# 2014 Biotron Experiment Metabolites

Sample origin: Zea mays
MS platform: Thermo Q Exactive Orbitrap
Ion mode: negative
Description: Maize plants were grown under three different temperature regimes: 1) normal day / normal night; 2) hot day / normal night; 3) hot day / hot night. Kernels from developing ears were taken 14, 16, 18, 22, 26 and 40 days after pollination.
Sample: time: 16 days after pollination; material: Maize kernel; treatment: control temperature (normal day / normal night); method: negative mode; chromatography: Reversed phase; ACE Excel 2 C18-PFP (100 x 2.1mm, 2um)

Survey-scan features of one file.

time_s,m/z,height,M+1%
41,530.8627,6.5e4,-
41,189.9313,6.0e4,-
41,328.9246,6.0e4,-
41,308.9117,4.6e4,-
42,592.8301,2.3e5,35
42,444.8771,1.7e5,-
42,640.8221,1.5e5,-
42,722.7847,1.5e5,-
42,324.8853,1.4e5,-
42,414.8810,1.3e5,-
42,456.8582,1.2e5,-
42,299.0223,1.2e5,-
42,378.9146,1.0e5,-
42,400.8334,7.5e4,-
42,540.9823,6.9e4,-
42,528.8386,6.7e4,-
42,427.0011,5.0e4,-
42,692.7641,3.2e5,31
42,478.8500,2.2e5,22
42,562.8120,1.5e5,-
42,258.9169,1.2e5,-
42,778.7257,1.2e5,-
42,330.8956,1.0e5,-
42,384.8628,9.2e4,-
42,468.8241,8.6e4,-
42,408.8466,8.6e4,-
42,300.9011,8.2e4,-
42,343.0397,6.8e4,-
42,564.8083,6.8e4,-
42,860.6875,6.7e4,-
42,264.9342,6.1e4,-
42,429.0199,6.1e4,-
42,760.7530,5.9e4,-
42,696.7615,5.1e4,-
42,552.7851,5.0e4,-
42,510.9613,4.5e4,-
42,338.9889,4.7e5,10
42,662.7458,3.8e5,27
42,172.9493,3.6e5,-
42,746.7081,2.1e5,27
42,126.9440,2.0e5,-
42,830.6710,1.6e5,-
42,414.8575,1.5e5,-
42,646.7719,1.5e5,-
42,832.6675,1.1e5,-
42,730.7357,9.7e4,-
42,344.8900,8.3e4,-
42,648.7700,8.2e4,-
42,342.8788,7.3e4,-
42,916.6321,7.2e4,-
42,666.7433,6.9e4,-
42,814.6965,6.7e4,-
42,358.8505,6.3e4,-
42,460.9060,5.4e4,-
42,816.6940,5.3e4,-
42,582.7817,5.3e4,-
42,498.8204,5.0e4,-
42,366.8448,4.9e4,-
42,732.7325,4.7e4,-
42,472.8430,4.6e4,-
42,450.8065,4.4e4,-
42,399.0089,4.0e4,-
42,516.8175,3.8e4,-
43,248.8959,3.7e5,-
43,332.8578,2.9e5,-
43,416.8175,2.3e5,-
43,616.7536,2.0e5,-
43,164.9347,1.9e5,-
43,500.7793,1.5e5,-
43,294.8666,1.4e5,-
43,378.8280,1.3e5,-
43,376.9446,1.1e5,-
43,618.7520,1.0e5,-
43,210.9402,1.0e5,-
43,450.8293,9.3e4,-
43,334.8553,9.2e4,-
43,238.8914,8.9e4,-
43,868.6380,8.7e4,-
43,914.6305,8.5e4,-
43,702.7146,8.5e4,-
43,250.8940,8.3e4,-
43,418.8160,7.7e4,-
43,752.6665,6.3e4,-
43,442.8115,5.3e4,-
43,308.9782,5.0e4,-
43,218.9373,4.8e4,-
43,952.5994,4.1e4,-
43,340.8718,4.1e4,-
43,510.8003,3.8e4,-
43,470.7605,4.5e5,-
43,716.6883,4.1e5,10
43,448.8313,3.7e5,-
43,304.8365,3.6e5,-
43,800.6503,3.2e5,17
43,532.7913,3.2e5,10
43,388.7971,2.4e5,-
43,286.8643,2.1e5,-
43,218.8773,2.0e5,-
43,98.9555,1.7e5,-
43,164.9473,1.6e5,-
43,700.7148,1.5e5,-
43,884.6138,1.4e5,22
43,366.8677,1.3e5,-
43,370.8252,1.2e5,-
43,232.8831,1.2e5,-
43,784.6749,1.2e5,-
43,182.9193,1.1e5,-
43,224.9110,1.1e5,-
43,552.7632,1.0e5,-
43,668.7045,9.4e4,-
43,968.5713,9.2e4,-
43,636.7237,7.7e4,-
43,308.7947,6.9e4,-
43,786.6742,6.5e4,-
43,970.5720,6.4e4,-
43,462.7897,6.2e4,-
43,754.6631,5.6e4,-
43,202.9032,5.5e4,-
43,670.7026,5.4e4,-
43,198.9449,4.3e4,-
43,922.5866,4.2e4,-
43,384.8391,1.0e5,-
43,468.8006,7.6e4,-
43,720.6855,6.3e4,-
43,974.5322,5.1e4,-
43,804.6461,4.8e4,-
43,792.6311,4.8e4,-
43,356.9902,4.8e4,-
43,884.7065,4.4e4,-
44,548.8612,2.7e5,-
44,354.8101,1.7e5,-
44,716.7838,1.4e5,-
44,300.8782,9.5e4,-
44,808.6093,8.1e4,-
44,800.7464,7.0e4,-
44,392.7650,5.8e4,-
44,642.6873,4.9e4,-
44,802.7431,4.7e4,-
44,790.6346,4.3e4,-
44,464.9003,3.0e5,13
44,510.9068,2.4e5,-
44,722.6541,2.3e5,15
44,632.8238,2.2e5,-
44,251.0768,1.9e5,-
44,332.8666,1.6e5,-
44,416.8282,1.4e5,-
44,248.9052,1.2e5,-
44,316.8541,1.2e5,-
44,210.9497,1.0e5,-
44,294.9111,7.4e4,-
44,718.7820,5.6e4,-
44,584.7511,5.5e4,-
44,892.5712,5.5e4,-
44,390.8060,4.9e4,-
44,616.8495,4.7e4,-
44,852.7143,4.4e4,-
44,770.7540,4.4e4,-
44,404.8788,4.3e4,-
44,416.8412,4.3e4,-
44,418.8268,4.2e4,-
44,518.7730,4.1e4,-
44,432.8155,4.6e5,-
44,438.7812,4.2e5,-
44,638.6937,4.0e5,11
44,304.8461,3.4e5,-
44,522.7417,3.3e5,-
44,370.8353,3.2e5,-
44,556.7297,2.6e5,-
44,286.8737,2.5e5,-
44,478.9171,2.4e5,-
44,606.7034,2.4e5,-
44,145.0980,2.3e5,-
44,454.7976,2.1e5,-
44,229.0592,2.0e5,-
44,484.7860,1.8e5,-
44,402.8225,1.8e5,-
44,538.7583,1.7e5,-
44,248.9183,1.6e5,-
44,332.8793,1.6e5,-
44,600.8345,1.6e5,-
44,690.6639,1.5e5,-
44,318.8616,1.4e5,-
44,434.8123,1.3e5,-
44,684.7962,1.3e5,-
44,490.7536,1.3e5,-
44,516.8722,1.3e5,-
44,452.7968,1.3e5,-
44,524.7405,1.2e5,-
44,330.8423,1.2e5,-
44,806.6120,1.1e5,-
44,622.7211,1.1e5,-
44,774.6248,1.1e5,-
44,562.8782,1.0e5,-
44,608.7025,9.9e4,-
44,574.7143,9.7e4,-
44,658.6732,9.0e4,-
44,500.7901,8.9e4,-
44,550.8584,8.9e4,-
44,594.8687,7.7e4,-
44,768.7568,7.2e4,-
